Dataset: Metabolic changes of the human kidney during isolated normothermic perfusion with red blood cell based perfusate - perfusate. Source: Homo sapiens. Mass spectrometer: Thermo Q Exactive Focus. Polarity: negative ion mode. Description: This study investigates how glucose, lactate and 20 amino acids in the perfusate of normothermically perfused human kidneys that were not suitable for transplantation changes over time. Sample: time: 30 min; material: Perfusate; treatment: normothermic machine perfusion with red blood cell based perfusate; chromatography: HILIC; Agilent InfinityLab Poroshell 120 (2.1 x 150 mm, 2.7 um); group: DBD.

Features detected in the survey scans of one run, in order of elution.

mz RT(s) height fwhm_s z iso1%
88.988 873 1.8e5 201 - -
131.071 873 6.1e4 25 - -
174.906 874 3.2e4 2 - -
175.020 875 1.8e5 2 - -
119.070 875 4.6e4 2 - -
118.999 876 4.4e4 2 - -
78.958 877 2.3e5 7 - -
174.894 878 2.1e5 7 - -
119.000 878 5.3e4 3 - -
76.970 878 6.7e4 9 - -
145.077 878 3.4e4 2 - -
125.900 879 4.1e4 8 - -
175.019 881 1.9e5 3 - -
96.977 881 8.0e4 29 - -
119.069 881 5.4e4 20 - -
78.958 882 2.1e5 13 - -
175.018 882 2.0e5 1 - -
174.894 884 2.0e5 16 - -
125.900 884 3.5e4 5 - -
119.070 884 4.5e4 7 - -
175.005 884 3.6e4 7 - -
305.875 886 5.4e4 3 - -
174.892 887 1.1e5 3 - -
76.970 887 6.1e4 5 - -
78.958 890 1.9e5 14 - -
76.970 892 5.5e4 3 - -
78.959 892 1.3e5 1 - -
98.967 892 4.3e4 38 - -
174.899 894 5.6e4 11 - -
95.980 894 1.3e5 154 - -
76.970 894 5.1e4 4 - -
174.907 898 4.4e4 13 - -
125.900 902 3.9e4 22 - -
78.958 904 2.1e5 12 - -
174.899 904 5.5e4 20 - -
115.007 905 2.2e5 39 - -
174.895 905 1.9e5 24 - -
85.029 905 4.9e4 27 - -
136.991 907 6.8e4 33 - -
78.958 909 1.7e5 4 - -
159.077 910 3.7e4 4 - -
78.958 911 1.4e5 2 - -
96.977 911 7.6e4 10 - -
78.958 912 1.8e5 1 - -
175.020 912 1.4e5 5 - -
175.019 913 1.9e5 28 - -
111.009 914 6.1e4 35 - -
78.958 915 1.9e5 8 - -
119.070 916 5.2e4 15 - -
196.903 917 3.4e4 9 - -
96.977 918 8.1e4 12 - -
76.970 918 6.5e4 22 - -
85.029 919 5.5e4 20 - -
272.888 922 1.4e5 265 - -
76.970 922 5.4e4 9 - -
583.974 923 5.3e4 146 - -
174.907 923 4.0e4 10 - -
111.009 923 5.6e4 11 - -
125.900 924 3.3e4 4 - -
159.077 925 3.2e4 7 - -
78.958 926 1.8e5 14 - -
101.024 926 1.3e5 66 - -
196.903 927 4.2e4 6 - -
175.020 929 1.4e5 7 - -
174.893 929 1.7e5 4 - -
175.006 930 4.0e4 10 - -
76.970 932 5.4e4 3 - -
85.029 932 5.6e4 8 - -
78.959 932 1.1e5 4 - -
96.977 934 8.3e4 9 - -
76.970 934 6.2e4 11 - -
90.028 935 6.5e4 264 - -
119.070 935 5.4e4 10 - -
125.900 936 3.8e4 8 - -
78.958 937 2.0e5 10 - -
119.070 937 5.0e4 10 - -
140.986 937 8.0e4 75 - -
78.958 938 1.8e5 3 - -
125.900 939 3.3e4 3 - -
105.019 940 1.4e5 285 - -
175.018 940 1.8e5 13 - -
78.958 941 1.7e5 5 - -
175.006 942 3.7e4 11 - -
174.907 942 3.4e4 21 - -
125.900 942 3.2e4 6 - -
78.958 943 1.6e5 3 - -
115.007 945 2.2e5 19 - -
196.903 946 4.2e4 15 - -
78.958 947 1.7e5 4 - -
119.069 947 5.5e4 18 - -
78.958 949 1.7e5 7 - -
175.016 949 1.3e5 3 - -
174.895 950 1.7e5 12 - -
78.959 952 1.2e5 3 - -
125.900 953 3.6e4 3 - -
76.970 954 6.3e4 6 - -
103.040 954 1.8e5 313 - -
196.903 955 4.6e4 8 - -
174.108 955 3.2e4 22 - -
78.958 955 1.7e5 8 - -
131.082 956 1.8e5 26 - -
157.087 957 7.9e4 446 - -
118.999 957 4.8e4 3 - -
78.958 958 1.8e5 4 - -
174.894 958 1.7e5 3 - -
125.900 958 3.3e4 19 - -
78.959 958 9.4e4 1 - -
175.016 959 1.5e5 13 - -
183.130 960 1.7e5 22 - -
115.007 961 2.1e5 12 - -
140.120 961 5.2e4 22 - -
78.958 962 1.6e5 8 - -
174.894 962 1.6e5 5 - -
119.000 962 5.2e4 5 - -
78.959 963 1.7e5 4 - -
88.040 965 5.4e4 276 - -
136.991 965 6.4e4 45 - -
175.018 966 1.6e5 5 - -
124.040 967 7.0e4 390 - -
175.019 968 1.6e5 2 - -
119.070 968 5.1e4 6 - -
78.958 969 1.5e5 8 - -
119.000 970 5.3e4 7 - -
78.958 971 1.7e5 6 - -
131.071 972 7.2e4 311 - -
76.970 973 6.4e4 10 - -
175.005 973 3.2e4 22 - -
358.906 973 4.8e4 122 - -
174.894 974 1.6e5 9 - -
175.017 974 1.5e5 7 - -
78.958 975 1.4e5 7 - -
193.023 976 3.6e4 209 - -
146.101 976 6.4e4 31 - -
305.875 976 4.0e4 6 - -
115.007 978 2.0e5 41 - -
78.958 979 1.4e5 6 - -
175.019 980 1.5e5 6 - -
119.070 980 5.4e4 6 - -
78.958 980 1.5e5 6 - -
125.900 983 3.2e4 3 - -
174.907 983 3.4e4 9 - -
140.986 983 7.9e4 44 - -
175.017 984 1.4e5 2 - -
119.069 984 4.8e4 2 - -
118.999 984 4.7e4 3 - -
174.893 985 1.5e5 3 - -
119.000 985 5.1e4 4 - -
125.900 985 3.2e4 2 - -
78.958 987 1.5e5 8 - -
111.009 987 6.8e4 208 - -
174.895 988 1.6e5 6 - -
175.019 989 1.4e5 3 - -
174.892 989 8.0e4 1 - -
76.970 989 6.3e4 3 - -
78.958 989 1.3e5 6 - -
119.070 990 5.0e4 4 - -
174.893 991 1.1e5 2 - -
119.000 993 5.4e4 7 - -
175.018 995 1.5e5 7 - -
78.958 995 1.5e5 8 - -
119.069 995 5.2e4 7 - -
151.061 995 4.9e4 269 - -
187.097 997 3.2e4 64 - -
76.970 998 6.8e4 16 - -
96.977 999 9.3e4 110 - -
174.894 1001 1.5e5 5 - -
125.900 1001 3.3e4 2 - -
174.896 1004 1.4e5 4 - -
125.900 1005 3.2e4 12 - -
175.018 1005 1.5e5 4 - -
119.070 1005 5.2e4 4 - -
174.899 1006 4.7e4 9 - -
118.999 1006 4.3e4 3 - -
174.893 1007 1.5e5 2 - -
101.024 1008 1.2e5 206 - -
119.070 1009 4.5e4 4 - -
175.020 1009 1.3e5 3 - -
76.970 1009 6.6e4 1 - -
174.894 1010 1.5e5 8 - -
78.958 1011 1.5e5 17 - -
175.017 1012 1.4e5 5 - -
119.069 1012 5.4e4 5 - -
174.892 1012 8.6e4 3 - -
174.899 1012 4.6e4 3 - -
74.033 1013 4.1e4 132 - -
119.001 1014 4.6e4 2 - -
134.894 1015 9.4e4 159 - -
76.970 1015 6.8e4 11 - -
119.000 1015 5.2e4 3 - -
78.958 1016 1.5e5 3 - -
174.895 1016 1.5e5 5 - -
115.007 1018 2.1e5 13 1 6
119.000 1018 5.3e4 4 - -
78.958 1018 1.4e5 4 - -
175.019 1020 1.5e5 6 - -
174.893 1021 1.3e5 2 - -
118.999 1022 4.9e4 6 - -
78.958 1023 1.6e5 7 - -
175.017 1023 1.5e5 4 - -
76.970 1023 5.7e4 2 - -
